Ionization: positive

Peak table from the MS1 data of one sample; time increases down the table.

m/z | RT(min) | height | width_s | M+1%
505.261 | 14.54 | 3.9e1 | 6 | -
270.105 | 14.54 | 3.8e1 | 4 | -
223.991 | 14.54 | 2.3e1 | 4 | -
566.584 | 14.54 | 1.8e1 | 4 | -
620.621 | 14.54 | 1.4e1 | 5 | -
602.560 | 14.54 | 8.3e0 | 5 | -
140.996 | 14.55 | 4.1e1 | 9 | -
311.267 | 14.55 | 3.8e1 | 6 | -
182.968 | 14.55 | 3.3e1 | 10 | -
639.135 | 14.55 | 1.4e1 | 5 | -
506.484 | 14.55 | 1.0e1 | 3 | -
560.544 | 14.55 | 6.6e0 | 5 | -
537.535 | 14.55 | 6.1e0 | 10 | -
466.261 | 14.57 | 4.8e1 | 7 | -
634.614 | 14.57 | 1.6e1 | 6 | -
614.516 | 14.57 | 1.0e1 | 4 | -
145.961 | 14.58 | 2.8e1 | 8 | -
578.574 | 14.58 | 1.5e1 | 9 | -
633.634 | 14.58 | 6.1e0 | 6 | -
541.198 | 14.59 | 2.7e1 | 7 | -
156.994 | 14.59 | 1.2e1 | 5 | -
609.636 | 14.59 | 8.1e0 | 5 | -
271.099 | 14.60 | 2.3e1 | 9 | -
142.993 | 14.60 | 2.2e1 | 4 | -
115.969 | 14.60 | 2.1e1 | 5 | -
453.800 | 14.60 | 9.1e0 | 5 | -
256.267 | 14.60 | 3.5e1 | 6 | 26
144.984 | 14.61 | 1.7e1 | 5 | -
552.558 | 14.61 | 1.6e1 | 7 | -
506.265 | 14.61 | 1.6e1 | 3 | -
630.607 | 14.61 | 1.0e1 | 4 | -
553.549 | 14.61 | 9.1e0 | 4 | -
687.126 | 14.61 | 8.1e0 | 4 | -
519.482 | 14.61 | 6.1e0 | 4 | -
639.124 | 14.62 | 1.4e1 | 3 | -
685.142 | 14.62 | 1.3e1 | 4 | -
648.645 | 14.62 | 1.1e1 | 4 | -
531.397 | 14.62 | 5.5e0 | 5 | -
483.293 | 14.63 | 2.3e1 | 5 | -
562.542 | 14.63 | 1.6e1 | 5 | -
102.126 | 14.63 | 1.5e1 | 7 | -
608.595 | 14.63 | 1.5e1 | 2 | -
554.574 | 14.63 | 1.4e1 | 4 | -
271.605 | 14.63 | 9.1e0 | 4 | -
559.511 | 14.63 | 7.6e0 | 5 | -
505.254 | 14.64 | 4.9e1 | 8 | -
492.457 | 14.64 | 1.5e1 | 5 | -
684.636 | 14.64 | 6.1e0 | 4 | -
573.531 | 14.64 | 6.1e0 | 3 | -
311.263 | 14.65 | 4.8e1 | 16 | -
141.000 | 14.65 | 4.2e1 | 6 | -
145.959 | 14.65 | 3.0e1 | 4 | -
101.508 | 14.65 | 2.4e1 | 5 | -
594.598 | 14.65 | 1.3e1 | 3 | -
639.701 | 14.65 | 7.1e0 | 4 | -
654.339 | 14.65 | 2.7e1 | 6 | -
682.365 | 14.65 | 1.4e1 | 6 | -
648.633 | 14.65 | 1.4e1 | 5 | -
686.148 | 14.65 | 8.1e0 | 5 | -
102.094 | 14.65 | 8.1e0 | 4 | -
525.543 | 14.65 | 7.1e0 | 3 | -
454.450 | 14.66 | 1.0e1 | 5 | -
102.132 | 14.67 | 1.1e1 | 7 | -
666.696 | 14.67 | 8.7e0 | 7 | -
548.534 | 14.68 | 1.4e1 | 5 | -
100.962 | 14.68 | 9.1e0 | 9 | -
724.381 | 14.68 | 8.7e0 | 4 | -
484.496 | 14.68 | 8.1e0 | 4 | -
700.701 | 14.68 | 7.1e0 | 6 | -
186.981 | 14.69 | 3.5e1 | 5 | -
241.893 | 14.69 | 1.9e1 | 4 | -
110.017 | 14.69 | 1.3e1 | 9 | -
101.968 | 14.69 | 1.2e1 | 5 | -
466.272 | 14.70 | 4.2e1 | 10 | -
271.102 | 14.70 | 2.4e1 | 5 | -
639.122 | 14.70 | 1.8e1 | 4 | -
578.571 | 14.70 | 1.4e1 | 5 | -
484.487 | 14.70 | 1.1e1 | 6 | -
149.029 | 14.70 | 1.0e1 | 3 | -
526.540 | 14.70 | 1.0e1 | 7 | -
482.477 | 14.71 | 2.2e1 | 14 | -
468.463 | 14.71 | 1.7e1 | 2 | -
691.699 | 14.72 | 7.1e0 | 6 | -
467.437 | 14.72 | 5.2e0 | 4 | -
115.967 | 14.73 | 2.7e1 | 10 | -
636.653 | 14.73 | 1.5e1 | 4 | -
484.494 | 14.73 | 1.3e1 | 4 | -
100.967 | 14.73 | 8.1e0 | 4 | -
620.613 | 14.74 | 1.9e1 | 4 | -
480.455 | 14.74 | 1.5e1 | 3 | -
449.260 | 14.74 | 1.3e1 | 5 | -
628.596 | 14.74 | 8.1e0 | 3 | -
161.972 | 14.74 | 7.1e0 | 9 | -
117.972 | 14.74 | 7.1e0 | 5 | -
700.680 | 14.74 | 6.1e0 | 5 | -
552.554 | 14.75 | 1.7e1 | 5 | -
536.526 | 14.75 | 1.7e1 | 5 | -
546.492 | 14.75 | 1.4e1 | 5 | -
433.243 | 14.75 | 1.0e1 | 3 | -
616.586 | 14.76 | 1.6e1 | 4 | -
